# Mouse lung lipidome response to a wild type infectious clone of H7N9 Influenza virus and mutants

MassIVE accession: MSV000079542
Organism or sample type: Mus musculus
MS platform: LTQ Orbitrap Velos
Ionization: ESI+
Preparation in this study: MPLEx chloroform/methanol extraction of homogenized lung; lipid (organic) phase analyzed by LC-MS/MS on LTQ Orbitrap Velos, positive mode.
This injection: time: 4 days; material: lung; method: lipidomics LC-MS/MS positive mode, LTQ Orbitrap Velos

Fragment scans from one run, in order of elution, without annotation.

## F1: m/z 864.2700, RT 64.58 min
#peak_mz	INTENSITY
184.0546	58
357.1237	52
550.6139	44
589.7274	50
656.8149	48
678.5732	47
681.6199	131
776.7379	77
800.8005	65
801.7039	50
803.7339	49
804.7101	357
805.6031	999
818.8081	58
819.6946	59
845.9536	48
846.8953	86
855.7186	48

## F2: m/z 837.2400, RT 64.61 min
#peak_mz	INTENSITY
149.0449	478
221.0844	299
223.0804	254
281.0516	206
283.0485	250
287.0066	235
299.0621	266
300.0619	306
301.0592	341
355.0703	369
356.0707	460
357.0679	813
358.0684	581
359.0647	284
653.6045	999
654.6147	405
777.5958	265
778.6031	210

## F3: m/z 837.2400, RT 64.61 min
#peak_mz	INTENSITY
281.0611	108
282.1446	92
283.0236	172
284.0178	98
355.0932	291
356.1171	430
357.0812	663
358.0739	545
359.1234	340
360.1085	95
431.1910	74
432.1462	97
505.2351	71
506.1543	129
507.2452	86
776.6666	81
777.6780	999
778.6792	586

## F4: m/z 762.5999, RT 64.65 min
#peak_mz	INTENSITY
184.0120	999
185.0240	37
577.5762	46
621.6896	83
663.4905	136
717.7063	22
744.7506	25

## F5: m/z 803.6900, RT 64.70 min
#peak_mz	INTENSITY
184.0044	999
184.9920	231
185.9943	74
661.6862	26
662.6552	306
679.7413	21
744.7454	33
747.3308	55
759.5686	90
760.6429	119
784.8187	100
785.7566	262

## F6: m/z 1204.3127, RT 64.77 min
#peak_mz	INTENSITY
252.0667	149
264.9951	119
266.8507	323
281.1934	127
326.1394	136
340.9636	636
341.9689	161
355.1264	999
356.1277	148
370.9945	260
445.1365	282
446.1448	509
519.5757	98
520.2335	277
544.4861	110
577.3298	165
1074.1384	148
1121.1343	110

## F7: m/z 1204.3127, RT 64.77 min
#peak_mz	INTENSITY
249.0728	49
265.0142	72
281.0917	277
281.7814	58
295.9209	45
341.0739	550
355.0991	430
371.1155	685
429.1856	635
445.2441	999
502.3792	75
503.1517	298
519.2606	334
577.1847	56
597.4532	93
603.6116	97
1187.6470	90
1195.4874	210

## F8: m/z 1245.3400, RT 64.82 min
#peak_mz	INTENSITY
358.3278	203
411.3248	200
449.2430	151
507.4492	664
628.5883	633
815.4020	542
832.0494	489
852.9928	490
954.7374	433
960.1091	140
983.9656	278
1020.0533	489
1041.2517	769
1093.2240	699
1137.2505	122
1182.3279	770
1188.3541	568
1227.3173	999

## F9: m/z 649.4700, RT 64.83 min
#peak_mz	INTENSITY
147.1169	13
148.1203	10
189.1637	10
190.1672	8
292.1185	8
347.1776	35
348.1809	46
349.1840	21
385.2296	8
386.2332	16
387.2358	8
404.2437	11
441.2922	46
442.2957	114
443.2990	75
592.3991	30
593.4034	37
649.4662	999

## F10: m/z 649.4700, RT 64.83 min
#peak_mz	INTENSITY
347.2004	45
348.2022	59
385.2710	58
386.2932	88
387.2942	32
441.3827	409
442.3651	999
443.3503	382
536.4946	23
591.5037	36
592.4935	309
593.4811	219

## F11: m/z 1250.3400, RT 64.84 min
#peak_mz	INTENSITY
369.2405	548
503.3458	420
621.1771	422
715.6400	441
739.5209	432
798.9626	473
811.6974	429
834.9513	999
867.8583	730
885.5674	705
910.2368	675
950.0216	595
1068.6312	618
1131.9813	710
1145.3846	651
1162.3794	555
1192.9165	502
1232.3422	873

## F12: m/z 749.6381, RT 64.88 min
#peak_mz	INTENSITY
183.9642	999
184.9461	180
364.2482	183
365.3311	180
385.3795	51
386.2652	80
465.2831	36
466.3036	23
606.5488	37
608.5836	121
625.6631	89
626.7078	76
651.6085	48
689.5209	22
704.6481	40
731.5156	151
732.6051	35
749.6383	386

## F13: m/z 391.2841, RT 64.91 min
#peak_mz	INTENSITY
113.0788	354
148.9504	968
166.9549	229
233.1307	21
261.0870	205
278.2647	25
279.1355	999
373.3245	105

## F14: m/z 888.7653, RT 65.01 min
#peak_mz	INTENSITY
549.4847	166
561.4863	92
563.4775	100
575.5181	213
587.4744	393
589.5178	478
591.5388	131
601.6021	188
603.5737	52
615.6104	156
617.5258	113
705.6768	81
825.8127	103
829.6099	450
843.0510	117
843.7649	999
870.7043	170
871.7477	173

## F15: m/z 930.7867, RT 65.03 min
#peak_mz	INTENSITY
575.6300	455
576.4949	295
587.5347	91
594.5720	257
605.5782	412
611.6317	109
629.5045	661
631.5781	171
784.7396	188
811.8024	139
867.7845	999
870.9154	166
871.7662	116
885.8639	365
894.7649	108
895.8937	310
912.8452	941
913.8916	240

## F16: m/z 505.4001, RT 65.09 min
#peak_mz	INTENSITY
153.0674	57
221.0715	50
281.1801	234
282.1576	122
283.0907	304
284.1339	54
297.2294	44
311.3427	67
375.3828	53
417.2466	183
442.3732	51
445.4035	123
447.2808	85
459.5057	97
460.3708	570
487.4518	999
488.4112	242
489.2319	142

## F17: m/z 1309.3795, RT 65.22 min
#peak_mz	INTENSITY
281.0390	70
325.1659	84
341.0363	76
355.0630	123
356.0487	490
357.0776	247
428.9459	54
430.0125	149
505.1068	100
908.2704	24
1128.8445	117
1139.8629	77
1252.2994	70
1260.7485	790
1261.4418	999
1275.4044	552

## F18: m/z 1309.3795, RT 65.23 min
#peak_mz	INTENSITY
281.1396	106
355.1061	328
429.1347	87
493.5001	114
503.0977	80
504.2191	69
711.5740	154
752.6674	82
795.4310	50
799.8496	62
1115.6356	43
1257.9679	54
1258.9261	82
1259.6837	104
1260.3958	999
1265.0520	70
1274.8181	208
1281.4094	48

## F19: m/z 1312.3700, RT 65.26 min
#peak_mz	INTENSITY
282.0919	161
355.0417	201
358.0835	100
428.9691	126
627.6863	115
771.2639	237
875.4745	245
1064.0051	167
1074.9062	333
1122.1504	270
1234.0098	142
1238.3442	193
1252.2773	150
1263.3759	999
1268.4264	201
1277.4873	182
1294.1715	212
1296.2440	236

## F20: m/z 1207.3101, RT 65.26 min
#peak_mz	INTENSITY
280.9949	559
325.0251	504
325.9998	447
341.0819	487
341.9534	314
342.9930	378
355.1015	876
356.0575	786
357.0134	516
371.0677	999
372.0796	641
429.1613	782
430.0991	691
431.1095	437
445.1339	682
446.1740	776
447.1309	650
504.2874	320

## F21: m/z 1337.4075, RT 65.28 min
#peak_mz	INTENSITY
341.1397	195
355.0949	999
358.9187	104
371.1755	132
429.2130	394
430.0801	142
503.1970	203
504.0119	338
505.2642	250
577.0919	102
898.7205	153
1022.3618	134
1039.3085	115
1186.9655	142
1261.2384	337
1275.4524	731
1306.1625	154
1320.1475	326

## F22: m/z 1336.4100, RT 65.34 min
#peak_mz	INTENSITY
281.0679	385
325.0343	130
326.9677	137
341.0907	548
355.0993	890
371.0727	180
415.2031	97
429.1096	998
445.1340	166
489.2096	135
503.1511	999
889.3894	86
1021.3269	147
1175.4113	92
1259.2426	381
1273.5498	302
1304.1422	109
1317.9108	143

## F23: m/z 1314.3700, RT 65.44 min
#peak_mz	INTENSITY
281.0254	338
627.5289	381
726.7144	265
883.4572	334
925.4690	247
1132.3120	311
1205.1915	240
1224.2415	269
1240.2925	269
1264.4285	408
1265.5905	999
1275.8461	290
1296.7930	312
1297.6532	454

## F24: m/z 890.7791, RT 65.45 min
#peak_mz	INTENSITY
547.5424	121
563.5579	101
565.5374	117
575.5668	273
577.6771	167
589.5339	387
590.5301	112
591.5580	341
593.5577	95
603.5885	138
617.5582	212
635.5753	107
707.7192	112
827.8217	609
831.6160	999
845.8929	310
872.7979	226
873.8458	140

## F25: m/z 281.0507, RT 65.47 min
#peak_mz	INTENSITY
123.0581	89
151.1209	57
167.0169	33
179.1420	31
193.1886	67
197.1493	38
207.1013	49
209.1961	37
221.1797	135
222.1403	42
223.1994	90
225.1356	45
235.2108	154
236.1323	37
239.1613	92
245.1877	287
263.1588	999
264.2520	117

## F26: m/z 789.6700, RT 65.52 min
#peak_mz	INTENSITY
183.9768	999
184.9126	144
186.0235	21
604.5714	48
648.6584	55
770.6608	32
771.6989	120
772.6093	22

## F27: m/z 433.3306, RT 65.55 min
#peak_mz	INTENSITY
85.0988	332
99.1083	136
127.0276	528
141.0549	647
148.9483	180
208.9046	32
275.0712	995
289.0619	999
293.1424	330
307.1655	276
318.9403	64
320.9153	351
322.8864	266
343.0694	34
344.9999	79
414.4030	33
415.3160	144
416.1630	34

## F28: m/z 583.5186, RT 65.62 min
#peak_mz	INTENSITY
177.1601	42
267.1706	783
269.2871	68
285.2051	999
327.2545	724
369.2655	40
453.2961	62
502.5804	40
507.3924	63
509.3228	39
520.6259	73
523.4161	408
525.5007	128
538.4704	55
541.4778	59
549.5082	39
565.5635	404
566.4166	177

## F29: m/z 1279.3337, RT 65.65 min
#peak_mz	INTENSITY
285.0800	150
326.9236	172
341.0129	999
342.0526	237
355.1070	581
356.1674	367
357.0448	659
371.1340	795
372.1014	205
373.1193	185
414.9827	170
429.0181	380
431.2239	233
445.1468	620
446.3100	388
447.3234	259
505.1610	161
1262.1064	208

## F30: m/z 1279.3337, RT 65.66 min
#peak_mz	INTENSITY
325.2526	144
327.2660	153
341.1517	350
355.1566	465
356.2550	448
371.1503	999
372.1165	216
429.1915	377
430.2925	182
445.1948	512
446.1902	519
503.1811	272
520.1482	206
594.1865	175
763.1686	138
915.1370	148
1049.2676	236
1262.4486	273

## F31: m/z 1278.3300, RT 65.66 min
#peak_mz	INTENSITY
267.0055	113
281.0841	156
325.0610	309
327.0427	88
341.0498	420
355.1097	999
371.0801	862
415.0617	107
424.2350	64
429.1006	701
445.1729	812
503.2972	209
519.2063	212
967.1049	50
970.6018	56
1153.2488	52
1260.3175	234
1261.4240	58

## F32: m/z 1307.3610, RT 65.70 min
#peak_mz	INTENSITY
324.8305	254
327.0055	281
340.9216	251
355.0427	472
371.1482	298
429.1794	999
445.0523	278
683.2607	339
795.3475	775
911.9240	500
930.6616	270
1068.4874	284
1167.0640	330
1171.7252	211
1175.8759	340
1247.2374	649
1270.9194	461
1289.5171	718

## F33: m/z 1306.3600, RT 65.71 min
#peak_mz	INTENSITY
281.0326	209
324.8938	392
341.0399	441
355.0913	267
371.1115	965
429.0918	690
445.1770	414
519.2095	281
995.0804	258
998.8788	460
1015.0414	260
1064.7169	517
1146.2806	346
1218.1490	334
1246.2150	326
1270.2761	233
1288.3169	999
1289.0293	345

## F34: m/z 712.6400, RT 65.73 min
#peak_mz	INTENSITY
411.3635	165
412.3674	319
413.3705	250
437.3836	228
438.4047	689
439.3767	609
440.4336	72
441.4676	54
466.4688	44
467.5308	45
523.5504	24
550.5508	101
551.5385	190
577.6060	74
578.5587	329
579.5781	999
694.8516	48
695.6862	216

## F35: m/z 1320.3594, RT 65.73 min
#peak_mz	INTENSITY
428.3859	142
475.1731	163
631.6614	171
701.6250	197
716.6396	164
738.7512	186
784.7048	129
884.0505	329
1001.0724	462
1093.9857	213
1104.0417	128
1118.3470	284
1247.1381	201
1256.7560	279
1259.5369	231
1291.6583	152
1303.6193	999
1304.9062	216

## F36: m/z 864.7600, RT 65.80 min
#peak_mz	INTENSITY
549.6000	170
551.6036	82
563.5413	280
565.5231	180
566.6099	67
567.5338	72
576.6602	70
577.5562	187
590.5269	227
591.5395	609
592.5267	80
593.6555	113
619.5647	128
681.7072	107
805.6613	999
819.7648	91
846.7727	94
847.7827	245

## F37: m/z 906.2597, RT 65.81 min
#peak_mz	INTENSITY
149.0449	478
167.0554	112
221.0843	611
225.0429	414
239.0949	305
266.9988	46
281.0513	352
285.0097	329
299.0620	486
341.0181	562
344.9766	104
355.0701	999
359.0288	879
400.9849	135
415.0370	197
418.9960	81
429.0888	315
475.0030	51

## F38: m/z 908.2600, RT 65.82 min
#peak_mz	INTENSITY
149.0449	776
221.0843	921
225.0429	593
239.0948	453
281.0512	397
285.0100	429
299.0619	532
341.0178	492
342.0185	240
343.0165	294
355.0701	999
356.0706	449
357.0678	512
359.0288	835
360.0291	421
361.0265	491
429.0897	248
431.0870	225

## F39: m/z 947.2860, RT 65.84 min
#peak_mz	INTENSITY
471.3244	206
601.6937	339
603.6875	194
616.4396	199
667.5833	235
680.9012	172
687.5894	235
733.5411	323
755.6808	195
785.8518	225
820.7814	218
859.0131	251
862.7638	299
869.2037	269
883.9132	634
886.9032	343
928.8773	999
929.8616	526

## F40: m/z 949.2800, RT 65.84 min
#peak_mz	INTENSITY
294.3354	314
337.1778	389
512.4476	275
519.5222	364
524.7186	244
580.2861	322
636.7955	375
664.4635	678
708.6995	316
772.0854	461
775.9414	364
800.6964	391
838.1017	506
886.1366	820
891.0099	523
891.7570	212
930.8031	210
931.8577	999

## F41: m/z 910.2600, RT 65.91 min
#peak_mz	INTENSITY
149.0449	852
221.0842	914
223.0806	369
225.0426	663
239.0945	419
281.0505	357
285.0102	398
299.0619	487
301.0586	344
341.0179	352
342.0174	382
343.0160	536
355.0692	672
356.0703	606
357.0673	999
359.0300	686
360.0290	460
361.0259	926

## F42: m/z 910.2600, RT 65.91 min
#peak_mz	INTENSITY
269.0067	84
281.0197	109
282.0733	82
283.0552	104
341.0544	176
342.0722	128
342.9890	280
355.0437	309
356.0327	260
357.0537	504
358.0754	186
359.0058	140
429.0797	429
430.0877	489
431.0655	999
432.0674	450
433.0547	410
893.0420	125

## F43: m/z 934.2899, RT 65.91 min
#peak_mz	INTENSITY
429.1762	440
571.5958	424
577.4597	688
602.8051	431
606.6836	999
632.7999	524
650.6532	713
731.0249	403
831.6930	414
835.6243	525
839.6147	389
871.0353	375
871.8453	638
874.9792	517
889.0535	459
891.8474	383
915.9890	487
917.0524	835

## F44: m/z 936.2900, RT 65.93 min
#peak_mz	INTENSITY
303.9533	427
306.1889	576
355.1124	433
429.4233	549
430.3275	208
431.0684	576
579.6804	999
654.5420	201
655.6345	640
683.4688	694
684.4735	599
742.8999	315
814.8634	847
833.7526	231
835.8972	996
891.1891	322
917.7064	447
919.2323	807

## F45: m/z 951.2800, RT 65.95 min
#peak_mz	INTENSITY
371.1767	75
401.4601	141
445.2456	999
543.6699	470
602.8422	167
603.7916	276
615.8505	525
617.6881	200
667.8055	240
668.7027	512
691.8597	363
856.6426	573
869.8793	758
915.9771	310
920.7333	340
934.1245	595

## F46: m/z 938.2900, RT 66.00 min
#peak_mz	INTENSITY
291.2196	201
305.9739	999
307.0725	563
333.3499	218
639.4513	330
656.7511	165
683.8936	162
761.7659	261
806.6094	183
819.9089	231
877.7334	163
878.7561	427
879.7714	168
881.8248	234
902.8667	312
910.0281	180
919.8027	776
920.7584	881

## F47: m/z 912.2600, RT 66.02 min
#peak_mz	INTENSITY
149.0450	857
151.0417	377
221.0845	576
222.0849	341
223.0810	520
225.0432	388
227.0396	460
283.0483	394
301.0594	564
343.0160	603
355.0698	380
356.0719	458
357.0687	999
358.0686	530
359.0632	585
361.0269	891
362.0266	532
363.0253	443

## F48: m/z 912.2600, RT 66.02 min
#peak_mz	INTENSITY
283.0235	136
342.0076	128
342.9956	303
343.9905	173
344.9706	170
355.1299	173
356.0465	253
357.0478	558
358.0446	368
359.0536	357
429.0870	228
430.0980	353
431.0778	999
432.0640	824
433.0843	904
434.0706	331
435.0751	176
895.1472	163

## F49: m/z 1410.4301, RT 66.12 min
#peak_mz	INTENSITY
341.1385	188
517.2229	359
595.2991	723
825.6450	356
1054.0649	172
1060.1490	353
1110.2450	608
1132.9027	554
1191.9974	289
1234.1998	232
1264.1564	124
1288.9294	85
1330.3344	364
1350.2006	165
1378.0061	377
1380.7709	214
1392.4240	999
1394.6034	278

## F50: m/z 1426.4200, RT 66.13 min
#peak_mz	INTENSITY
550.9377	96
573.7150	83
577.6324	183
578.2628	125
825.7500	111
837.6938	67
849.6495	600
851.6129	999
852.5403	271
875.4640	151
877.6392	171
909.6583	56
1300.1744	91
1328.2264	108
1378.3364	118
1382.7485	233
1393.3999	49
1394.5106	133

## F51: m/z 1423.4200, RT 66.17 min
#peak_mz	INTENSITY
615.4908	774
803.8047	333
816.4711	618
844.5116	553
847.6730	308
848.4833	363
849.5122	429
850.6785	343
872.5231	473
876.6771	363
962.2634	636
1059.1649	487
1144.7523	418
1186.4810	620
1363.3011	715
1388.5093	132
1393.1873	499
1405.3988	999

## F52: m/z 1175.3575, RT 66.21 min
#peak_mz	INTENSITY
149.0443	24
163.0607	39
223.0634	70
225.0438	24
237.0793	999
238.0798	194
239.0758	122
311.0978	54

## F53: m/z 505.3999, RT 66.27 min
#peak_mz	INTENSITY
221.1579	176
223.1084	70
281.0616	442
281.9592	103
283.0643	567
283.9040	64
341.0536	66
342.0845	80
343.1088	247
402.4407	68
417.0753	382
445.3515	183
447.3104	119
460.3938	275
486.5669	95
487.4981	999
488.4577	210
489.1445	117

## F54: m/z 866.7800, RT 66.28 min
#peak_mz	INTENSITY
125.0003	33
184.0734	999

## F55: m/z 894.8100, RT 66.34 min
#peak_mz	INTENSITY
95.0856	31
124.9996	41
184.0731	999
185.0770	28
293.2091	62
317.2087	245
318.2113	61
319.2243	149
549.4869	55
575.5025	92
577.5170	106
611.4641	175
612.4667	85
613.4791	90
614.4811	48
637.4796	224
638.4814	133
639.4907	43

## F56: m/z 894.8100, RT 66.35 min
#peak_mz	INTENSITY
549.5613	483
551.5646	347
575.5769	873
576.5953	29
577.5734	999
593.5529	58
603.5901	37
611.5103	34
612.5361	27
613.5242	40
637.6362	49
638.5557	37
639.5762	38
809.7020	27
831.8168	352
849.9181	24
876.8804	65
894.8037	598

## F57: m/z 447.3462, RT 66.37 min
#peak_mz	INTENSITY
85.1114	179
99.0764	142
141.0813	724
149.0065	50
288.1323	70
289.1407	999
307.2083	316
431.2007	37

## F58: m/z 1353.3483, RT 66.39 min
#peak_mz	INTENSITY
802.6927	603
837.9722	999
867.9333	518
914.1864	695
965.1884	895
966.0948	410
981.2380	611
982.6686	372
1097.9258	642
1160.9159	500
1265.9630	300
1338.8260	926

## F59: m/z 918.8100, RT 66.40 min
#peak_mz	INTENSITY
573.5737	159
575.5391	607
577.5876	471
589.6595	127
590.6367	162
591.5250	766
592.5467	112
593.5829	170
601.6335	306
603.6775	329
616.5536	311
617.5602	693
619.6093	403
855.8169	808
872.7330	154
873.7705	836
900.7635	488
918.8093	999

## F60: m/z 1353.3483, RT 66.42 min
#peak_mz	INTENSITY
281.0592	182
325.0347	198
326.1326	99
341.0968	767
341.9976	148
355.1121	910
356.0059	254
359.1312	94
371.1533	786
372.1657	408
429.1092	602
430.1013	549
445.1473	999
446.1188	318
519.1228	183
1221.1193	128
1294.8522	160
1335.5958	167

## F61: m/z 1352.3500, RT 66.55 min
#peak_mz	INTENSITY
281.0507	212
341.0894	740
355.0513	998
371.1789	559
415.0631	80
429.0813	999
429.8039	43
445.1020	670
503.0919	440
519.1336	199
593.2757	60
667.1646	49
963.4513	42
1166.4091	49
1177.9618	44
1258.0504	61
1310.4163	51
1334.6772	172

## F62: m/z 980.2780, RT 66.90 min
#peak_mz	INTENSITY
149.0449	999
167.0555	218
221.0843	779
225.0429	646
239.0948	405
266.9994	98
281.0514	707
285.0097	524
299.0619	898
324.9873	100
326.9655	90
341.0180	482
344.9767	314
355.0697	381
359.0287	789
400.9851	137
415.0372	141
418.9964	81

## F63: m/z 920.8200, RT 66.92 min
#peak_mz	INTENSITY
573.6103	163
575.5381	585
577.5616	492
579.6481	117
592.6213	185
593.6240	257
601.5675	518
603.5953	576
617.6685	105
618.5913	269
619.5583	437
638.6099	138
835.6744	156
838.7574	189
839.7863	95
857.7893	999
875.9126	143
902.8400	300

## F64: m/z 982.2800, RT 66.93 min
#peak_mz	INTENSITY
149.0449	999
221.0843	743
225.0430	582
239.0946	372
281.0515	617
283.0485	230
285.0099	326
299.0616	868
300.0626	324
341.0185	526
355.0699	671
356.0698	266
357.0681	304
359.0285	610
360.0298	289
361.0248	249
415.0372	288
416.0367	195

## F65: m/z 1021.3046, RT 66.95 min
#peak_mz	INTENSITY
606.1749	470
630.6810	573
632.5071	243
658.7621	370
660.6857	230
741.6531	235
751.3658	338
788.9617	188
835.7292	415
839.8915	322
896.8469	743
921.6965	597
936.3715	304
945.8251	574
963.9938	244
1002.8844	457
1003.9847	999
1005.0322	280

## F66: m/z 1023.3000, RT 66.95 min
#peak_mz	INTENSITY
414.3600	476
554.4558	972
639.5625	288
834.9575	539
839.8492	161
902.9758	999
904.4816	597
924.9526	277
941.4154	561
960.1069	895
964.0038	522
978.9691	550
987.1514	269

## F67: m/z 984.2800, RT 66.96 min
#peak_mz	INTENSITY
149.0448	999
151.0421	196
221.0840	570
223.0799	202
225.0427	579
227.0389	246
239.0952	244
281.0511	337
283.0475	248
285.0094	335
286.0108	197
299.0616	562
300.0631	220
301.0577	337
341.0169	201
359.0291	300
360.0301	250
361.0264	457

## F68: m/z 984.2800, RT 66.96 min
#peak_mz	INTENSITY
281.0479	748
282.0749	416
283.0513	652
341.0347	280
343.0475	341
355.0706	306
356.0610	250
357.0908	415
429.1283	556
430.1264	502
431.1346	999
432.1063	436
433.1105	278
504.1591	426
505.1516	910
506.1917	508
507.1439	403
967.2279	326

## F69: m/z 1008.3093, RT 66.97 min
#peak_mz	INTENSITY
281.1214	574
355.1307	226
402.3630	197
429.1157	999
503.1894	535
576.6790	199
600.7676	183
627.6921	291
781.8893	246
862.8623	198
868.9813	222
869.8497	215
948.1145	422
963.3297	190
972.2026	405
975.9625	220
989.5577	234
990.4084	699

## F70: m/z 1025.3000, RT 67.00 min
#peak_mz	INTENSITY
281.1600	206
325.3679	97
345.1648	123
355.1752	171
463.3541	197
617.6685	104
739.7729	149
756.7826	203
836.8014	166
883.9930	201
893.7714	116
940.9111	107
966.1857	109
966.9502	220
967.8287	145
988.8943	126
1006.8523	999
1008.1749	249

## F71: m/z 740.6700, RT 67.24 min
#peak_mz	INTENSITY
437.3943	237
438.4050	552
439.3939	704
440.4048	548
441.3929	482
465.4306	178
466.4323	529
467.4234	541
469.4485	56
551.5936	100
577.6010	66
578.5737	367
579.5839	815
599.5800	67
605.6147	75
606.5938	312
607.5975	999
723.6833	320

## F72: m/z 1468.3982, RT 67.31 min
#peak_mz	INTENSITY
771.4869	844
867.4867	195
884.0579	171
890.7126	999
1100.5232	845
1203.4806	386
1343.9865	991
1354.1375	730
1394.1505	438

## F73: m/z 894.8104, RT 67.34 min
#peak_mz	INTENSITY
95.0855	44
107.0855	22
109.1014	53
121.1022	25
124.9999	20
135.1171	26
184.0734	999
319.2240	46
577.5140	45
597.4889	31
598.4920	40
599.5004	46
612.5014	25
613.4908	36
639.4906	40
750.5779	21

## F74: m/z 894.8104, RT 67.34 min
#peak_mz	INTENSITY
575.6219	113
577.6268	867
578.6517	275
579.5959	366
593.6261	153
594.7306	188
595.5936	227
597.6334	149
598.5560	169
599.5977	204
613.5413	291
619.5446	113
620.5959	295
621.6201	635
639.5862	332
859.8214	117
876.7455	153
877.7955	999
